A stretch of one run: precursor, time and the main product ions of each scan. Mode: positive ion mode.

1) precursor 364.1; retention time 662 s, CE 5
mz = np.array([364.1, 200.2, 101.2, 364.2, 124.0, 313.5, 233.1, 364.4, 348.3, 139.5])
intensity = np.array([100, 46, 37, 29, 20, 19, 18, 18, 15, 14])

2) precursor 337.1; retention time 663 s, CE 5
mz = np.array([337.1, 295.2, 107.9, 175.3, 163.1, 62.3, 336.9, 162.0, 323.9, 265.9, 52.6, 272.0, 337.2, 61.7, 116.0, 273.0, 241.6, 162.9, 66.6, 93.5, 208.4, 271.6])
intensity = np.array([100, 5, 5, 4, 4, 3, 3, 3, 3, 3, 3, 3, 3, 3, 3, 3, 3, 2, 2, 2, 2, 2])

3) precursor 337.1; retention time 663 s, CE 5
mz = np.array([337.1, 337.2, 179.0, 72.3, 257.2, 281.5, 202.1, 321.3, 233.2, 132.5, 187.9, 256.8, 89.9, 165.2])
intensity = np.array([100, 6, 4, 2, 2, 2, 2, 2, 2, 2, 2, 2, 1, 1])

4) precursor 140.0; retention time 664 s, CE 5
mz = np.array([140.0, 99.0, 117.5, 137.1, 102.0, 102.9, 97.3, 113.4, 104.8, 113.9, 117.0, 106.6, 83.0, 63.2, 140.0, 79.6, 94.0, 110.4, 98.0, 102.6, 74.2, 111.6])
intensity = np.array([100, 75, 53, 41, 36, 36, 34, 32, 31, 31, 31, 29, 29, 28, 28, 27, 27, 27, 26, 26, 24, 23])

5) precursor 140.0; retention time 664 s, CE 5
mz = np.array([99.0, 85.0, 52.5, 115.0, 140.0, 115.9, 78.5, 140.1, 121.0, 140.1, 99.1, 100.9])
intensity = np.array([100, 34, 34, 25, 24, 17, 16, 15, 13, 12, 12, 12])

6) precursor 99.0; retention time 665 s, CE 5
mz = np.array([60.8, 60.1, 81.1, 64.8, 75.5, 54.6, 86.6, 53.4, 74.4, 53.2, 80.3, 82.7, 67.0])
intensity = np.array([100, 78, 70, 54, 54, 51, 46, 43, 41, 39, 37, 37, 34])

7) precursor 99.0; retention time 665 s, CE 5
mz = np.array([50.9, 57.7])
intensity = np.array([100, 20])

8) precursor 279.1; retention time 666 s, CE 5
mz = np.array([279.1, 201.0, 202.1, 232.6, 279.3, 222.1, 135.3, 100.9, 241.2, 51.4, 180.5, 201.0, 117.2, 165.8, 171.0, 93.0, 176.8, 261.0, 274.6, 108.3, 147.9, 137.5])
intensity = np.array([100, 16, 9, 8, 7, 7, 7, 7, 7, 6, 6, 5, 5, 5, 5, 5, 5, 5, 5, 5, 4, 4])

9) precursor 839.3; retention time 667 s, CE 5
mz = np.array([763.7, 360.9, 420.2, 222.1, 441.2, 87.8, 331.1, 318.0, 93.3, 494.0, 555.5, 307.3, 332.6, 473.7, 632.3, 126.6, 731.6, 825.7, 202.8, 114.7, 609.1, 839.3])
intensity = np.array([100, 97, 79, 66, 62, 58, 58, 56, 55, 55, 55, 54, 54, 52, 52, 51, 51, 51, 49, 47, 47, 47])

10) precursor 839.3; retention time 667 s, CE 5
mz = np.array([278.6, 355.5, 583.3, 550.3, 458.1, 839.3, 801.7, 499.8, 567.8, 770.4, 809.6, 399.5, 741.4, 789.9, 727.1, 76.6, 524.1, 589.1, 559.0, 233.7, 801.1, 99.2])
intensity = np.array([100, 72, 71, 69, 68, 67, 53, 50, 49, 49, 49, 47, 47, 47, 44, 42, 37, 37, 36, 33, 33, 32])

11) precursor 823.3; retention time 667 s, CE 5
mz = np.array([823.3, 539.3, 71.9, 166.5, 196.8, 303.4, 120.2, 312.4, 758.5, 327.6, 600.2, 444.9, 342.2, 733.2, 379.8, 85.6, 713.3, 572.1, 341.0, 814.1, 93.5, 114.4])
intensity = np.array([100, 33, 30, 29, 27, 26, 22, 21, 21, 20, 20, 19, 18, 18, 17, 17, 17, 16, 15, 15, 15, 14])

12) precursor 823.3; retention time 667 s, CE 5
mz = np.array([823.3, 606.9, 124.3, 617.5, 338.0, 392.3, 636.5, 675.6, 290.0, 446.5, 578.0, 711.6, 709.0, 654.1, 731.1, 799.2, 660.8, 313.0, 602.4, 685.1, 338.6, 654.6])
intensity = np.array([100, 24, 13, 13, 9, 9, 9, 9, 8, 8, 8, 8, 8, 8, 8, 7, 7, 6, 6, 6, 6, 6])

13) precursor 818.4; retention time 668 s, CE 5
mz = np.array([73.5, 818.4, 458.3, 376.9, 818.4, 138.3, 52.9, 193.7, 581.4, 263.7, 700.1, 198.5, 493.6, 618.2, 103.2, 153.0, 416.1, 429.9, 750.7, 333.2, 772.4, 164.4])
intensity = np.array([100, 73, 48, 38, 37, 35, 33, 33, 32, 32, 30, 29, 28, 28, 27, 27, 27, 27, 27, 26, 26, 25])

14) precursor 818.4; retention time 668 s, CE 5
mz = np.array([342.3, 63.6, 395.1, 294.9, 688.3, 192.7, 285.9, 513.2, 591.3, 729.3, 213.8, 226.3, 287.1, 421.2, 656.3, 452.1, 580.6, 611.4, 126.5, 641.4, 818.4, 818.4])
intensity = np.array([100, 92, 63, 60, 60, 55, 54, 51, 48, 46, 43, 42, 42, 40, 40, 37, 37, 37, 34, 34, 34, 32])

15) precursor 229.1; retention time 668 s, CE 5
mz = np.array([151.5, 229.1, 107.6, 105.0, 67.8, 105.6, 189.9, 229.1, 175.0, 132.8, 60.6, 94.3, 151.0, 190.1, 134.6, 69.9, 50.6, 196.5, 229.1, 173.8, 173.6, 223.8])
intensity = np.array([100, 100, 75, 64, 61, 59, 59, 57, 55, 54, 52, 52, 52, 48, 45, 41, 41, 39, 39, 38, 36, 36])

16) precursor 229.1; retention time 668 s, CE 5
mz = np.array([151.0, 229.1, 229.1, 120.2, 92.5, 131.2, 134.8, 152.0, 229.1])
intensity = np.array([100, 61, 48, 30, 14, 14, 13, 13, 13])

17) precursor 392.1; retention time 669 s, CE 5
mz = np.array([291.7, 54.3, 187.8, 263.3, 50.4, 198.1, 293.2, 84.0, 99.2, 100.1, 267.1, 156.2, 317.6, 322.3, 218.2, 223.0, 234.0, 108.8, 84.9, 372.1, 92.9, 175.4])
intensity = np.array([100, 83, 75, 71, 69, 63, 62, 58, 58, 56, 56, 54, 54, 54, 52, 52, 52, 48, 46, 46, 44, 44])

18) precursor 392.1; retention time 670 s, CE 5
mz = np.array([166.0, 392.1, 352.1, 182.0, 177.6, 349.8, 308.8, 305.9, 363.1, 155.0, 257.6, 339.2, 70.4, 100.6, 191.1, 389.6, 101.2, 209.1, 219.6, 345.1, 170.2, 277.7])
intensity = np.array([100, 84, 68, 51, 44, 43, 38, 32, 32, 30, 29, 29, 27, 27, 27, 27, 26, 25, 25, 25, 24, 24])

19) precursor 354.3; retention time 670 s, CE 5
mz = np.array([317.1, 354.3, 228.1, 282.9, 203.5, 339.7, 203.2, 118.1, 195.0, 73.2, 161.0, 210.2, 265.3, 99.5, 261.9, 50.4, 53.5, 141.1, 131.3, 140.6, 309.4, 239.0])
intensity = np.array([100, 78, 70, 69, 58, 56, 52, 50, 49, 43, 43, 42, 40, 39, 35, 35, 34, 33, 32, 32, 32, 31])

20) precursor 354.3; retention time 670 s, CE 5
mz = np.array([175.1, 278.0, 103.1, 237.1, 186.3, 274.8, 354.3, 248.2, 282.1, 144.1, 159.4, 137.1, 195.4, 226.5, 255.1, 141.8, 313.9, 72.4, 321.7, 195.2, 189.4, 142.1])
intensity = np.array([100, 60, 59, 56, 50, 49, 49, 43, 41, 38, 35, 34, 31, 31, 31, 29, 29, 28, 28, 26, 26, 24])

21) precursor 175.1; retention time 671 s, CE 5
mz = np.array([59.1, 171.5, 86.8, 155.6, 119.1, 139.9, 137.0, 119.2, 142.5, 173.0, 93.7, 158.1, 84.0, 107.1, 71.1, 152.8, 130.4, 135.1, 65.7, 72.6, 101.3, 51.3])
intensity = np.array([100, 76, 72, 68, 63, 59, 54, 52, 52, 50, 43, 43, 41, 41, 39, 39, 37, 37, 35, 35, 35, 33])

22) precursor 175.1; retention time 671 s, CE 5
mz = np.array([154.9, 149.0, 65.2, 84.7])
intensity = np.array([100, 91, 54, 48])

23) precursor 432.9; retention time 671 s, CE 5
mz = np.array([99.0, 349.8, 376.9, 329.3, 268.9, 202.2, 122.1, 367.2, 352.7, 195.3, 318.8, 428.9, 382.2, 218.2, 220.9, 278.9, 62.2, 403.2, 60.8, 320.9, 360.5, 421.1])
intensity = np.array([100, 94, 76, 74, 71, 65, 61, 58, 55, 53, 53, 53, 52, 50, 50, 50, 49, 49, 47, 44, 44, 42])

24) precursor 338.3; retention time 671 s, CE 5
mz = np.array([140.9, 338.3, 198.2, 141.4, 280.8, 145.5, 338.3, 195.1, 303.3, 102.6, 274.1, 266.6])
intensity = np.array([100, 98, 70, 67, 65, 51, 48, 47, 47, 44, 44, 35])

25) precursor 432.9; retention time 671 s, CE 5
mz = np.array([432.9, 208.9, 274.3, 164.0, 210.9, 396.1, 320.9, 99.0, 150.8, 280.0, 320.9, 238.5, 149.0, 396.1, 279.2, 337.8, 397.5, 122.1, 322.9, 374.9, 321.9])
intensity = np.array([100, 96, 88, 78, 61, 59, 57, 55, 47, 47, 45, 43, 41, 39, 37, 35, 31, 29, 29, 29, 27])

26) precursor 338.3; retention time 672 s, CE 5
mz = np.array([338.3, 233.8, 170.1, 65.9, 338.3, 338.2, 338.2, 67.0, 72.8, 254.9, 50.6, 268.3, 62.5, 65.2])
intensity = np.array([100, 99, 71, 64, 60, 56, 48, 41, 35, 31, 28, 25, 23, 23])

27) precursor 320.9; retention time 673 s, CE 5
mz = np.array([321.1, 99.0, 321.2, 172.3, 320.9, 291.2, 75.8, 285.2, 231.2, 216.0, 227.5, 245.5, 321.1, 270.2, 143.9, 227.0, 143.8, 166.9, 224.0, 264.0, 173.1])
intensity = np.array([100, 81, 81, 74, 61, 56, 53, 53, 51, 42, 39, 39, 39, 35, 32, 32, 30, 26, 26, 26, 25])

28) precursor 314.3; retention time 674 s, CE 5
mz = np.array([314.3, 113.3, 297.2, 314.3, 242.3, 283.1, 61.1, 240.1])
intensity = np.array([100, 20, 18, 16, 12, 10, 8, 8])

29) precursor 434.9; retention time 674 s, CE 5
mz = np.array([435.2, 397.5, 99.0, 434.9, 246.0, 398.3, 115.4, 205.8, 321.9, 208.9, 211.2, 329.2, 159.0, 307.1, 392.3, 210.9, 322.9, 332.8, 99.2, 342.8, 366.0])
intensity = np.array([100, 98, 74, 61, 52, 52, 47, 45, 44, 42, 39, 34, 34, 32, 31, 29, 26, 26, 23, 23, 23])

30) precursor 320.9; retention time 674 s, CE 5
mz = np.array([198.1, 152.8, 188.1, 305.2, 321.1, 82.4, 81.3, 320.9, 210.9, 321.2, 321.2, 99.0, 187.6, 227.4, 229.0, 321.3, 287.2])
intensity = np.array([100, 74, 52, 50, 44, 43, 41, 41, 41, 39, 39, 39, 35, 31, 30, 30, 26])

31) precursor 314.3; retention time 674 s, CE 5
mz = np.array([314.3, 270.1, 299.3, 239.0, 314.5, 296.2, 185.9, 274.9])
intensity = np.array([100, 16, 13, 10, 10, 10, 9, 7])

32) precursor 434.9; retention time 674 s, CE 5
mz = np.array([435.2, 434.9, 223.5, 421.3, 434.9, 255.1, 322.9, 419.3, 194.0, 325.9, 209.0, 213.0, 393.1, 75.0, 212.9])
intensity = np.array([100, 73, 64, 57, 50, 48, 46, 43, 38, 30, 25, 25, 25, 23, 23])

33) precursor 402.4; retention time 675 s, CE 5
mz = np.array([402.4, 283.3, 316.5, 284.3, 283.3, 385.2, 222.8, 368.2, 100.7, 100.0, 216.7, 376.7, 196.1, 269.6, 343.5, 63.9, 270.6, 65.1, 134.2, 256.9, 375.6, 140.4])
intensity = np.array([100, 85, 83, 52, 45, 43, 40, 40, 39, 38, 38, 36, 34, 34, 33, 32, 31, 31, 29, 29, 29, 27])

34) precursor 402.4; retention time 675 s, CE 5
mz = np.array([402.4, 283.3, 283.3, 173.0, 365.3, 288.7, 402.2, 219.2])
intensity = np.array([100, 24, 15, 10, 9, 6, 6, 3])

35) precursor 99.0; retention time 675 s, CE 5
mz = np.array([50.2])
intensity = np.array([100])

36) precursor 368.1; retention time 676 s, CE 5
mz = np.array([368.1, 170.2, 182.0, 286.1, 157.0, 290.4, 94.5, 106.5, 238.1, 61.2, 231.0, 255.1, 355.6, 94.5, 308.8, 281.3, 311.4, 328.9, 58.8, 317.2, 322.9, 180.8])
intensity = np.array([100, 85, 78, 76, 75, 73, 71, 71, 65, 64, 64, 62, 62, 60, 60, 58, 56, 55, 53, 51, 51, 47])

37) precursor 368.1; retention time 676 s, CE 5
mz = np.array([368.1, 253.6, 368.0, 368.3, 102.1, 88.1, 133.1, 162.1, 179.0, 331.4, 121.9, 346.2, 111.0, 55.8, 245.6, 255.9, 209.0, 328.0, 316.1, 349.0])
intensity = np.array([100, 61, 59, 56, 52, 48, 46, 43, 43, 43, 41, 38, 34, 31, 31, 30, 29, 26, 23, 23])

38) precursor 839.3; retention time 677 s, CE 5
mz = np.array([839.3, 76.4, 451.8, 839.3, 297.8, 273.4, 414.9, 290.8, 222.0, 717.3, 82.3, 349.7, 477.2, 780.2, 406.8, 76.0, 198.1, 415.4, 373.0, 262.0, 236.6, 71.6])
intensity = np.array([100, 23, 22, 19, 19, 18, 16, 16, 15, 15, 13, 13, 13, 13, 12, 12, 12, 12, 11, 10, 10, 10])

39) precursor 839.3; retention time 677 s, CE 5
mz = np.array([839.3, 839.3, 716.0, 260.4, 792.9, 603.6, 418.6, 615.8, 511.5, 538.6, 839.4, 414.2, 66.7, 815.2, 839.3, 658.9])
intensity = np.array([100, 75, 49, 38, 24, 18, 17, 17, 16, 15, 15, 14, 13, 13, 12, 10])

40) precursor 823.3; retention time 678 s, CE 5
mz = np.array([823.3, 133.3, 180.5, 577.7, 260.6, 210.5, 394.7, 571.1, 699.9, 712.1, 196.8, 823.3, 677.7, 76.2, 409.7, 312.6, 296.2, 470.3, 718.3, 92.8, 531.9, 121.8])
intensity = np.array([100, 99, 64, 64, 61, 60, 58, 57, 57, 55, 54, 52, 50, 49, 49, 48, 46, 46, 44, 40, 40, 39])

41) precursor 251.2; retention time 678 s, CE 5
mz = np.array([207.2, 145.5, 251.2, 251.2, 251.1, 142.1, 205.4, 251.1, 193.0, 124.3, 221.1, 189.2, 92.0, 108.9, 161.1, 231.0, 213.4, 124.4, 162.7, 181.2, 209.1, 67.1])
intensity = np.array([100, 61, 61, 60, 56, 56, 47, 47, 46, 35, 35, 33, 32, 32, 32, 32, 28, 26, 26, 26, 26, 26])

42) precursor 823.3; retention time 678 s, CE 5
mz = np.array([731.9, 823.3, 544.1, 817.7, 813.4, 713.6, 754.7, 525.5, 823.3, 173.5, 348.3, 760.7, 772.4, 818.7, 678.6, 731.6, 346.2, 60.2, 810.3, 187.6, 800.2, 481.5])
intensity = np.array([100, 83, 44, 41, 33, 31, 31, 30, 30, 26, 25, 25, 25, 25, 22, 21, 20, 16, 16, 15, 15, 14])

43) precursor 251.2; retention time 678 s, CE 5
mz = np.array([251.2, 184.1, 211.2, 76.0, 141.1, 197.1, 235.2])
intensity = np.array([100, 47, 31, 29, 25, 23, 22])

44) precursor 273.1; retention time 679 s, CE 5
mz = np.array([273.1, 222.2, 244.0, 263.4, 254.4, 102.9, 245.4, 217.9])
intensity = np.array([100, 95, 88, 83, 74, 55, 43, 40])

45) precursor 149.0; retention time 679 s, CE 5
mz = np.array([92.6, 149.1, 121.0, 149.0, 103.8, 54.1, 113.6, 78.9, 84.1, 138.9, 137.9, 60.0, 136.4, 84.6, 133.0, 138.2, 146.0, 57.3, 108.4, 71.7, 123.3, 93.2])
intensity = np.array([100, 79, 76, 74, 65, 58, 57, 53, 53, 51, 40, 39, 39, 37, 36, 31, 29, 26, 26, 25, 25, 24])

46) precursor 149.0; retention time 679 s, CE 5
mz = np.array([113.1, 107.1, 110.0, 149.0, 143.5, 57.0, 74.3, 107.0, 59.2, 66.1])
intensity = np.array([100, 47, 47, 47, 35, 32, 25, 25, 19, 19])

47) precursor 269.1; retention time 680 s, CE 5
mz = np.array([269.1, 95.1, 59.0, 223.8, 225.1, 230.7, 185.4, 155.8, 78.0, 97.9, 219.5, 225.0, 255.1, 50.2, 186.1, 251.0, 75.6, 162.4, 85.9, 83.5, 149.9, 264.7])
intensity = np.array([100, 30, 29, 29, 28, 28, 24, 23, 22, 22, 21, 21, 21, 20, 20, 20, 19, 19, 18, 17, 17, 17])

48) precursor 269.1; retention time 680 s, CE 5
mz = np.array([269.1, 241.1, 203.0, 213.0, 196.0, 59.3, 251.1, 70.3, 109.1, 117.0, 186.1, 64.6, 269.1, 227.9, 184.0, 122.8, 154.2, 255.8, 267.5, 269.2, 59.4])
intensity = np.array([100, 45, 44, 41, 40, 34, 24, 22, 21, 20, 20, 19, 16, 16, 14, 12, 12, 12, 12, 12, 11])

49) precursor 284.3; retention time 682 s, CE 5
mz = np.array([284.3, 110.2, 284.2, 265.1, 89.8, 284.3, 261.5, 76.2, 58.9, 157.1, 77.3, 167.0, 169.9, 281.1, 282.5, 237.0, 57.2, 109.7, 239.5, 69.4, 188.9, 206.1])
intensity = np.array([100, 17, 16, 14, 13, 12, 10, 10, 10, 9, 8, 8, 8, 8, 8, 8, 7, 7, 7, 7, 7, 7])

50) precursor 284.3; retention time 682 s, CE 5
mz = np.array([284.3, 284.3, 213.1, 79.0, 284.3, 157.1, 241.1, 137.3, 217.9])
intensity = np.array([100, 40, 33, 27, 21, 17, 15, 12, 12])

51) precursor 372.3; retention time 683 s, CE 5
mz = np.array([125.5, 366.2, 283.3, 178.1, 283.3, 102.5, 123.4, 240.1, 372.4, 230.3, 253.1, 284.3, 70.8, 116.2, 130.6, 353.8, 328.1, 372.4, 133.6, 241.7, 112.3, 140.3])
intensity = np.array([100, 94, 86, 61, 59, 56, 53, 53, 51, 47, 47, 45, 44, 44, 44, 44, 42, 42, 41, 41, 39, 39])

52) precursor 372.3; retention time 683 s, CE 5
mz = np.array([261.3, 301.5, 372.3, 276.6, 372.0, 353.4, 266.8, 267.8, 283.3, 114.3, 319.8, 367.9, 250.2, 294.0, 296.0, 50.7, 212.1, 239.1, 288.1, 108.3, 239.6, 253.0])
intensity = np.array([100, 95, 95, 73, 72, 64, 55, 55, 52, 45, 41, 38, 34, 31, 31, 30, 30, 30, 25, 23, 23, 23])

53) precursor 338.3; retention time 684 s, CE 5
mz = np.array([181.8, 338.3, 223.0, 169.1, 279.1, 338.3, 209.5, 148.1, 338.3, 182.2, 215.8, 303.3, 191.6, 62.4, 313.7, 321.3, 156.6])
intensity = np.array([100, 89, 82, 65, 54, 54, 43, 38, 37, 32, 29, 29, 28, 25, 23, 23, 22])

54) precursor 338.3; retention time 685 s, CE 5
mz = np.array([338.3, 301.1, 170.8, 314.3, 114.1, 180.0, 303.3, 229.2, 88.6, 54.0, 191.7, 318.2, 203.2, 56.7, 69.9, 86.5, 104.3])
intensity = np.array([100, 98, 72, 63, 49, 49, 47, 46, 40, 35, 35, 32, 30, 29, 28, 28, 26])

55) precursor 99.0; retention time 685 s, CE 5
mz = np.array([51.1, 54.9, 83.4, 88.3, 51.2, 71.9, 70.9, 76.4, 80.4, 55.5, 75.9, 99.0, 61.4])
intensity = np.array([100, 93, 83, 69, 69, 64, 48, 42, 38, 36, 36, 36, 33])

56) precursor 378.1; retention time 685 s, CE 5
mz = np.array([378.1, 378.1, 204.4, 378.0, 333.8, 328.1, 378.2, 257.1, 296.8, 337.2, 130.0, 191.0, 88.5, 273.1, 77.6, 250.1, 114.7, 161.8, 256.1, 87.0])
intensity = np.array([100, 34, 32, 22, 21, 18, 17, 16, 16, 16, 15, 12, 12, 11, 10, 9, 9, 9, 9, 7])

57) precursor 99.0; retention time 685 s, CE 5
mz = np.array([54.3, 59.2])
intensity = np.array([100, 80])

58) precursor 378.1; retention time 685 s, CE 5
mz = np.array([378.1, 343.6, 216.4, 301.3, 359.4, 206.3, 253.3, 339.8, 343.8, 378.2])
intensity = np.array([100, 23, 16, 12, 12, 11, 11, 9, 9, 9])

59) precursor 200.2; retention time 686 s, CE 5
mz = np.array([200.2, 54.2, 188.1, 56.0, 110.5, 144.9, 128.6, 67.4, 79.6, 168.2, 71.1, 52.4, 60.9, 70.3, 147.9, 151.3, 66.9, 71.2, 88.1, 112.4, 122.4, 135.1])
intensity = np.array([100, 62, 40, 31, 29, 25, 24, 19, 19, 19, 18, 16, 16, 16, 16, 15, 14, 14, 14, 14, 14, 14])

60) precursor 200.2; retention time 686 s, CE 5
mz = np.array([200.2, 75.9, 141.2, 200.2, 177.7, 192.5, 200.2, 74.0, 135.7, 184.8, 200.1, 104.5, 160.6])
intensity = np.array([100, 35, 33, 32, 29, 28, 21, 20, 20, 20, 15, 14, 14])

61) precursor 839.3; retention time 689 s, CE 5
mz = np.array([536.9, 839.3, 281.9, 704.5, 240.6, 576.4, 647.3, 648.8, 722.0, 801.2, 815.7, 220.0, 539.6, 759.4, 594.8, 85.4, 648.5, 772.6, 525.5, 531.6, 743.2, 758.0])
intensity = np.array([100, 100, 53, 50, 49, 46, 46, 46, 46, 46, 44, 41, 41, 41, 40, 40, 39, 36, 33, 31, 31, 31])

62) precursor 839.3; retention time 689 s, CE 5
mz = np.array([839.3, 576.4, 392.6, 102.5, 823.8, 787.7, 682.5, 839.7, 463.7, 562.4, 595.4, 614.2, 780.3, 807.4, 839.5])
intensity = np.array([100, 40, 35, 29, 25, 24, 23, 20, 19, 17, 15, 14, 14, 14, 14])

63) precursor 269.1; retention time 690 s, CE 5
mz = np.array([252.7, 145.7, 111.3, 108.7, 145.1, 68.0, 225.0, 213.0, 203.8, 227.1, 84.1, 203.7, 232.9, 211.8, 60.2, 81.5, 201.4, 263.7, 62.6, 218.9, 265.2, 120.9])
intensity = np.array([100, 74, 60, 58, 53, 51, 49, 45, 44, 42, 40, 39, 38, 36, 35, 35, 35, 35, 34, 31, 31, 30])

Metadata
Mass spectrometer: Waters SYNAPT G2-S
